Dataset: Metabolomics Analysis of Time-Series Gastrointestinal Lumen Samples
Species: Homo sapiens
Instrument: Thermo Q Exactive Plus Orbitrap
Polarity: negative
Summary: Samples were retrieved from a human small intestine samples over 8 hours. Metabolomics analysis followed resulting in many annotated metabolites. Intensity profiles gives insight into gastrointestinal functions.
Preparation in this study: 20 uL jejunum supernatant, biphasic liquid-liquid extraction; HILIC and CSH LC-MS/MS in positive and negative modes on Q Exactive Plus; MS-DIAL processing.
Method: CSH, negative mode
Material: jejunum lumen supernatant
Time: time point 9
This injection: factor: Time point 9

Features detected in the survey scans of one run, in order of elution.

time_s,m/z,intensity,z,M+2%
762,170.006,4.7e5,-,-
762,262.975,4.6e5,-,-
762,155.000,4.5e5,-,-
762,142.995,4.3e5,-,-
762,430.968,4.0e5,-,-
762,272.095,3.8e5,-,-
762,202.986,3.4e5,-,-
762,154.946,3.4e5,-,-
762,171.026,3.1e5,-,-
762,364.978,2.5e5,-,-
762,498.956,2.4e5,-,-
762,330.962,2.2e5,-,-
762,254.960,2.1e5,-,-
762,240.977,1.8e5,-,-
762,302.088,1.8e5,-,-
762,185.042,1.5e5,-,-
762,176.959,1.4e5,-,-
762,256.082,5.6e5,-,-
762,194.987,5.6e5,-,-
762,362.981,5.5e5,-,-
762,444.983,5.4e5,-,-
762,321.017,4.5e5,-,-
762,403.020,4.4e5,-,-
762,284.990,3.4e5,-,-
762,389.005,3.2e5,-,-
762,564.988,3.0e5,-,-
762,553.011,2.9e5,-,-
762,154.995,2.7e5,-,-
762,646.991,2.7e5,-,-
762,526.987,2.6e5,-,-
762,366.993,2.5e5,-,-
762,512.971,2.0e5,-,-
762,446.981,2.0e5,-,-
762,218.006,1.9e5,-,-
762,125.042,1.4e5,-,-
762,350.962,1.3e5,-,-
762,258.079,8.3e4,-,-
763,463.011,7.2e5,-,-
763,675.023,5.8e5,-,-
763,579.004,5.8e5,-,-
763,593.019,5.5e5,-,-
763,577.008,5.1e5,-,-
763,480.985,5.1e5,-,-
763,545.014,4.9e5,-,-
763,661.008,4.6e5,-,-
763,398.982,4.2e5,-,-
763,446.027,3.6e5,-,-
763,482.983,3.3e5,-,-
763,316.978,3.1e5,-,-
763,562.991,3.0e5,-,-
763,319.001,1.6e5,-,-
763,466.970,1.4e5,-,-
763,215.080,7.4e4,-,-
763,298.129,7.7e5,-,-
763,511.016,7.4e5,-,-
763,495.005,7.3e5,-,-
763,263.012,7.0e5,-,-
763,497.000,5.1e5,-,-
763,560.977,4.9e5,-,-
763,574.992,3.5e5,-,-
763,478.974,2.8e5,-,-
763,656.996,2.8e5,-,-
763,167.035,9.2e4,-,-
763,212.021,8.3e5,-,-
763,156.980,7.2e5,-,-
763,236.970,6.4e5,-,-
763,492.989,3.8e5,-,-
763,410.986,3.0e5,-,-
763,181.008,2.6e5,-,-
763,429.013,2.4e5,-,-
763,347.010,2.4e5,-,-
763,351.083,2.0e5,-,-
763,116.919,8.4e4,-,-
764,344.135,4.4e5,-,-
764,135.034,2.6e5,-,-
764,262.020,1.9e5,-,-
764,317.105,7.5e4,-,-
764,114.935,3.9e5,-,-
764,123.901,2.2e5,-,-
764,116.933,2.1e5,-,-
765,186.038,1.4e5,-,-
765,157.086,1.1e5,-,-
766,212.046,9.8e4,-,-
766,264.016,1.3e5,-,-
766,212.040,7.9e4,-,-
767,143.990,2.2e5,-,-
767,328.983,1.7e5,-,-
767,159.985,1.1e5,-,-
767,220.991,1.3e5,-,-
768,198.896,1.9e5,-,-
768,137.026,1.4e5,-,-
768,215.081,8.3e4,-,-
768,157.969,2.3e5,-,-
768,243.952,1.8e5,-,-
768,119.945,1.1e5,-,-
770,212.048,1.5e5,-,-
770,276.942,8.7e4,-,-
770,212.043,7.3e4,-,-
772,196.900,1.6e5,-,-
774,305.059,1.0e5,-,-
775,212.126,5.3e5,-,-
776,418.912,1.0e5,-,-
776,212.101,1.8e5,-,-
